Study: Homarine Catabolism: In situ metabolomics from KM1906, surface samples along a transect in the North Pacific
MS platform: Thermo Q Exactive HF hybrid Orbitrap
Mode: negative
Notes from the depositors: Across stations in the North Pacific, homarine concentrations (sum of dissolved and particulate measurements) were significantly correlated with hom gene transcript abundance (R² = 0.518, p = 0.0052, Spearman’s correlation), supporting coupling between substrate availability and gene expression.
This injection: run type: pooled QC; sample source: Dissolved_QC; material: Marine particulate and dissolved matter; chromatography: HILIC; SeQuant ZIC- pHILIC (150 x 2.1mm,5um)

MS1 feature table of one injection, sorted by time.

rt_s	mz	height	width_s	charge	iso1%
751	415.141	8.6e4	13	-	-
751	185.154	6.3e4	10	-	-
751	93.017	5.2e4	18	-	-
751	100.039	4.8e4	7	-	-
751	335.903	4.1e4	4	-	-
751	74.991	3.9e4	12	-	-
752	503.078	5.8e4	16	-	-
752	161.008	5.0e4	16	-	-
752	94.962	3.9e4	7	-	-
753	397.113	1.5e5	16	-	-
754	227.202	7.2e4	46	-	-
754	160.024	7.1e4	11	-	-
754	215.010	6.2e4	44	-	-
754	103.998	4.3e4	16	-	-
754	95.975	1.0e5	13	-	-
754	143.071	5.7e4	7	-	-
755	471.086	7.0e4	16	-	-
756	78.966	1.7e5	68	-	-
756	239.140	6.1e4	14	-	-
756	157.086	5.0e4	11	-	-
757	145.051	2.3e5	5	-	-
757	105.045	1.7e5	4	-	-
757	118.040	1.5e5	5	-	-
757	163.062	1.5e5	5	-	-
757	131.036	1.4e5	4	-	-
757	130.040	1.2e5	8	-	-
757	212.132	8.8e4	46	-	-
757	162.067	7.5e4	13	-	-
757	147.067	7.1e4	4	-	-
757	176.929	6.5e4	42	-	-
757	93.008	6.4e4	12	-	-
757	187.061	5.5e4	11	-	-
758	82.029	1.4e5	9	-	-
758	227.057	5.8e4	9	-	-
759	110.035	6.8e4	11	-	-
760	115.003	1.5e5	23	-	-
761	311.902	1.6e5	187	-	-
761	391.909	5.6e4	23	-	-
761	474.843	5.0e4	14	-	-
761	252.900	4.9e4	9	-	-
